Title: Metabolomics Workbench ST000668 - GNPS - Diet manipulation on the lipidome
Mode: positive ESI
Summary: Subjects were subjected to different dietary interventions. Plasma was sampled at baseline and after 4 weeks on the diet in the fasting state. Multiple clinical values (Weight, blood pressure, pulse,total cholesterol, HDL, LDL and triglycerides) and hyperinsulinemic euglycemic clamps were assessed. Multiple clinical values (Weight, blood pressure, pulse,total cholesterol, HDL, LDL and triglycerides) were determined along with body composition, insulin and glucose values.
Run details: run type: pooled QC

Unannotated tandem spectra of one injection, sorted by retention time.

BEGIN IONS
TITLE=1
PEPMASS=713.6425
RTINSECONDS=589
131.0897 5
133.0975 6
135.1180 2
145.0998 15
149.0233 28
159.1144 13
165.0910 5
171.1190 3
173.1288 8
175.1459 4
213.1621 6
219.2110 3
241.9951 3
367.3361 100
391.2841 16
391.2985 4
429.3689 14
429.3892 7
436.3401 11
436.3615 11
449.3304 15
END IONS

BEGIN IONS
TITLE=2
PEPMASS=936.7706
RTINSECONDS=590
337.2738 4
597.4827 21
599.5001 19
619.5264 3
621.4831 15
623.5005 8
625.5172 2
901.7213 10
912.7632 2
918.7502 100
936.7731 16
END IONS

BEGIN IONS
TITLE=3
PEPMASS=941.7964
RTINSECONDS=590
597.4827 15
599.5010 14
619.5253 2
621.4874 11
623.5008 7
625.5169 6
901.7208 10
912.7665 2
918.7494 100
919.7423 3
924.7666 5
936.7703 36
941.7901 31
END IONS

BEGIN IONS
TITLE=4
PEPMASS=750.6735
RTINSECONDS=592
88.1129 23
277.2143 4
295.2269 6
369.3500 48
439.3788 11
467.4090 70
495.4397 40
523.4703 32
551.5039 23
579.5288 5
663.4558 4
663.5710 17
680.6188 3
721.4912 3
721.6201 34
740.6744 100
750.6736 59
END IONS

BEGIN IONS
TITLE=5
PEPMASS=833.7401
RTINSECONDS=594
59.0627 17
184.0741 3
519.4393 20
521.4562 37
531.4360 3
533.4573 11
535.4733 11
545.4555 11
547.4694 30
549.4877 3
557.4545 4
559.4713 7
571.4743 6
573.4854 33
575.5034 13
599.5072 3
601.5178 24
813.6970 4
818.7231 50
830.7180 100
830.7958 3
833.7330 73
END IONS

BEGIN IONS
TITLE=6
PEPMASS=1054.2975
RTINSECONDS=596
239.0945 3
299.0610 5
355.0703 11
359.0261 1
415.0351 1
429.0880 6
503.1088 6
577.1261 1
621.4886 1
623.5037 7
647.5034 7
649.5137 3
909.7657 3
922.7799 11
951.7435 3
964.8270 18
968.7694 65
1037.2681 2
1054.2980 100
END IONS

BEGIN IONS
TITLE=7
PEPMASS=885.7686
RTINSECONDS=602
59.0627 10
197.0812 3
561.4827 5
585.4880 6
587.5037 5
597.4860 3
601.5163 2
780.7109 3
849.6935 100
864.8170 3
865.7155 9
882.7486 61
885.7614 79
END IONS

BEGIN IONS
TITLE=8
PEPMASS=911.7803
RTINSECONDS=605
59.0628 10
598.4927 2
599.4967 5
600.5018 10
601.5088 14
602.5133 13
603.5258 3
604.5276 3
882.7511 12
899.6918 5
899.7800 76
911.7802 100
END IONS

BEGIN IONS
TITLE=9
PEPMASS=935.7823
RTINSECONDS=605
899.7812 3
911.7770 11
925.7242 100
925.7946 44
935.7794 13
END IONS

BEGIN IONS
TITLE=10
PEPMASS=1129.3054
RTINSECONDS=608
239.0949 2
295.1022 1
299.0622 3
355.0698 7
356.0705 3
429.0867 7
430.0872 4
503.1059 2
504.1047 2
623.4981 2
625.5156 5
649.5160 4
671.5049 1
901.7225 34
928.7390 9
928.8303 4
937.7930 20
953.7546 2
966.8445 42
970.7812 41
1112.2871 2
1129.3138 100
END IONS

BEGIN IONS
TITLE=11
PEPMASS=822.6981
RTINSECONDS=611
521.4539 12
522.4588 34
523.4659 57
524.4750 65
525.4777 63
547.4709 21
548.4748 76
549.4797 100
550.4905 29
551.4930 35
575.5018 14
576.5062 59
577.5104 81
578.5219 11
579.5237 14
604.5352 5
605.5381 9
805.7202 7
820.1105 5
END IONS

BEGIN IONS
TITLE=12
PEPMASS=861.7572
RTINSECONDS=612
59.0624 3
549.4792 2
562.4907 2
564.5041 3
576.5074 2
577.5134 2
822.7423 16
825.6938 100
861.7653 43
END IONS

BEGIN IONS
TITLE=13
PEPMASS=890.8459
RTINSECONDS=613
88.1134 11
263.2378 3
573.4875 38
575.5028 100
577.5180 10
579.5339 4
599.5033 52
601.5181 39
603.5331 4
837.7327 2
855.7429 8
872.7714 2
END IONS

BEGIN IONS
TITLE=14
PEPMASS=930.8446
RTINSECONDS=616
88.1132 2
102.1290 12
603.5333 4
605.5467 11
896.7678 11
899.7653 3
916.8248 100
930.8435 59
END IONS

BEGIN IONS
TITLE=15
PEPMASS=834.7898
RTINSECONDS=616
263.2374 2
535.4720 55
537.4874 88
547.4711 12
549.4867 28
561.4872 100
563.5023 42
575.5028 95
577.5164 8
589.5174 20
591.5334 2
603.5331 3
817.7236 5
832.0756 3
END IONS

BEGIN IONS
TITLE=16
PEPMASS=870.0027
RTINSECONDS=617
535.4694 22
537.4844 40
547.4709 5
549.4846 12
561.4853 42
563.5009 16
575.5009 39
577.5160 4
589.5165 8
834.7524 100
END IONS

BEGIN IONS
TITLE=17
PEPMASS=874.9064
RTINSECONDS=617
261.2215 3
262.2249 2
263.2362 3
264.2404 2
313.2733 2
573.4870 8
574.4906 30
575.4985 69
576.5056 87
577.5094 100
578.5214 24
579.5249 25
599.5026 15
600.5063 65
601.5103 89
602.5220 16
603.5250 22
834.7517 5
839.7381 8
857.7489 72
871.9682 6
END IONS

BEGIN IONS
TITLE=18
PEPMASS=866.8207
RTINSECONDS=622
88.1129 4
561.4852 32
563.5006 38
565.5145 3
573.4854 5
575.5007 18
577.5193 3
587.4996 20
589.5141 7
601.5157 25
603.5349 8
843.7400 5
860.7672 100
END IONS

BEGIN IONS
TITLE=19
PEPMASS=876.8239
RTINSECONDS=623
575.5020 24
576.5057 82
577.5099 100
578.5206 54
579.5236 58
601.5170 16
602.5212 61
603.5250 80
604.5360 14
605.5392 16
841.7501 3
859.7614 19
860.7667 5
866.7241 4
866.8074 2
873.9748 4
END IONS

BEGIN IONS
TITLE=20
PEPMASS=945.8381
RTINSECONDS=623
88.1136 100
89.1161 11
563.5027 4
565.5156 3
575.5003 3
576.5048 5
577.5097 8
578.5178 4
579.5238 4
589.5163 8
602.5193 5
603.5225 6
630.6129 5
876.7875 18
892.8425 14
893.7518 3
910.7811 79
911.3038 6
942.8188 3
END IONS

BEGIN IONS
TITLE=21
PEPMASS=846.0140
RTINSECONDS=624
184.0730 2
523.4698 23
549.4865 42
551.5022 11
577.5172 24
758.5651 3
822.7494 26
827.7058 100
END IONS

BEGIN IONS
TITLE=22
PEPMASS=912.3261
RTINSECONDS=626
589.5179 3
607.8531 18
608.8589 22
609.8656 18
610.8716 13
611.8772 10
612.8839 7
613.8881 2
615.5317 2
886.7828 13
892.7421 2
892.8289 7
894.8631 3
906.7584 90
912.3135 100
END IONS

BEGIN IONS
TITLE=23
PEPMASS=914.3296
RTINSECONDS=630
608.8572 2
609.8654 19
610.8723 22
611.8785 16
612.8832 8
613.8903 3
879.7402 59
897.7174 3
914.3261 100
END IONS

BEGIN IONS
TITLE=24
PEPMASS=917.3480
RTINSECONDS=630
609.8655 2
610.8722 3
611.8784 9
612.8832 74
613.8905 50
614.8943 4
879.7372 2
914.3257 7
917.3414 100
END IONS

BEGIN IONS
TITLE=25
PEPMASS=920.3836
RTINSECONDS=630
611.8770 7
612.8838 71
613.8900 74
614.8937 85
615.8972 100
616.8979 4
917.3440 46
END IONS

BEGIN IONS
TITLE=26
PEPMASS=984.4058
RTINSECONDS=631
88.1128 3
102.1281 12
613.8874 2
614.8923 6
615.8953 8
920.3556 22
958.7683 4
958.8745 100
959.3774 8
984.4015 12
END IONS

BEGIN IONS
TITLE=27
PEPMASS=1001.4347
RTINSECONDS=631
102.1282 10
614.8904 4
615.8945 6
920.3558 18
958.7437 3
958.8725 100
959.3727 6
984.4017 24
984.7233 2
984.8908 57
1001.4330 47
END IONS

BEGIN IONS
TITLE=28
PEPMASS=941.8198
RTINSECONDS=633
59.0626 9
602.5193 3
604.5321 2
615.8969 4
616.8980 5
617.9004 3
905.7540 92
921.8665 5
922.2993 100
922.7337 11
922.8598 6
941.8253 65
END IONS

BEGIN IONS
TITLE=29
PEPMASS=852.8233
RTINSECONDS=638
549.4874 3
550.4911 3
551.5029 38
552.5076 46
553.5111 47
577.5189 52
578.5234 83
579.5263 100
607.5554 2
835.7666 2
850.7852 4
END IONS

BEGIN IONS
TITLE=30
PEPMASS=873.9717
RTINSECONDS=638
550.4877 2
551.5010 14
552.5056 36
553.5089 39
575.5020 2
577.5177 19
578.5219 68
579.5255 79
581.5372 2
601.5181 2
607.5609 2
852.7914 100
END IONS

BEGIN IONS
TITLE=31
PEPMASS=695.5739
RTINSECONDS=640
147.1167 4
161.1323 3
175.1475 2
215.1779 2
243.2093 3
259.2431 2
287.2735 2
369.3517 100
580.5374 2
666.6143 17
695.5706 26
END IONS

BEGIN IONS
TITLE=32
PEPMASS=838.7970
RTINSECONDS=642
303.2289 3
537.4864 10
551.5029 24
565.5185 45
579.5317 11
671.5720 100
END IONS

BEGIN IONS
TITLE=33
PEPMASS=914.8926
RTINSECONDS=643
265.2522 2
575.5041 2
577.5181 3
601.5174 21
603.5339 100
605.5471 21
629.5474 6
885.7872 3
896.8733 2
902.8127 27
END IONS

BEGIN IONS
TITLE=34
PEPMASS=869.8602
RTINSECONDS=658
369.3519 34
579.5333 10
580.5369 51
581.5407 100
582.5435 80
642.6152 6
END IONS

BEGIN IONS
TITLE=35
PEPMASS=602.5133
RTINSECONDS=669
88.1130 8
139.0760 3
165.0898 3
193.0842 2
289.2882 7
307.2985 7
361.2951 2
385.3412 5
389.3133 2
399.3624 3
403.3575 4
417.3717 10
427.3526 11
428.3791 3
445.3662 100
602.5167 19
END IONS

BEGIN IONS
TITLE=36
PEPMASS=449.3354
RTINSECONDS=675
59.0629 29
365.3156 2
383.3304 100
383.3636 33
449.3367 16
END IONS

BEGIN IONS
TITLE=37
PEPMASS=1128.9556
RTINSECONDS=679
369.3509 3
415.3554 22
431.3497 12
575.5006 2
577.5183 10
603.5294 18
605.5447 4
607.5636 10
635.5918 4
659.5912 5
661.6090 44
663.6240 3
687.6239 12
760.5811 5
908.8608 22
939.8301 46
960.7175 2
960.8902 100
1128.9486 17
END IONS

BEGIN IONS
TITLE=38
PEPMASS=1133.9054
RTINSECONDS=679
369.3505 5
415.3563 42
431.3489 20
432.3567 4
453.3313 4
454.3410 4
577.5171 7
603.5311 15
607.5635 9
659.5916 4
661.6098 33
687.6240 9
701.5413 6
703.5608 7
760.5796 7
908.8627 17
939.8279 40
960.8890 100
965.7842 4
1111.9197 3
1128.9484 26
1133.9056 83
END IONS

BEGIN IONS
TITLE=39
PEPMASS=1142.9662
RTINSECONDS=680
369.3503 12
415.3550 15
429.3707 69
431.3503 7
445.3666 100
454.3415 4
462.3924 6
603.5306 6
661.6092 18
687.6240 4
701.5421 9
703.5568 9
908.8558 10
939.8328 22
960.8925 50
965.7938 7
1107.9158 15
1124.9506 5
1125.9355 21
1128.9457 15
1133.9045 96
1142.9633 46
END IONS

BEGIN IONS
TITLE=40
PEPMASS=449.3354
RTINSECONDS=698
59.0625 13
163.1111 3
165.0908 14
177.0912 3
191.1060 3
205.1227 3
401.3419 2
429.3719 100
449.3418 7
END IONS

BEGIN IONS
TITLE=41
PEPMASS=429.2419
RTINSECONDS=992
59.0626 1
88.1131 2
128.9524 1
149.0965 1
163.1118 1
165.0912 13
178.9600 1
371.1599 1
383.3318 17
384.3288 3
429.2394 100
END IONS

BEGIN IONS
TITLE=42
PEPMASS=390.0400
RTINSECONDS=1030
88.1141 8
128.9574 5
149.0236 70
157.0136 21
167.0360 5
191.0725 12
201.1468 18
220.9714 22
221.9699 6
229.1756 3
263.2372 3
303.9725 6
330.2385 4
349.0580 12
355.2827 100
373.3191 25
END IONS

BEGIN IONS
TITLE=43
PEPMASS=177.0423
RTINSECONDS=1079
56.9664 88
98.9736 70
116.9844 51
118.0852 25
119.0905 89
149.0210 100
END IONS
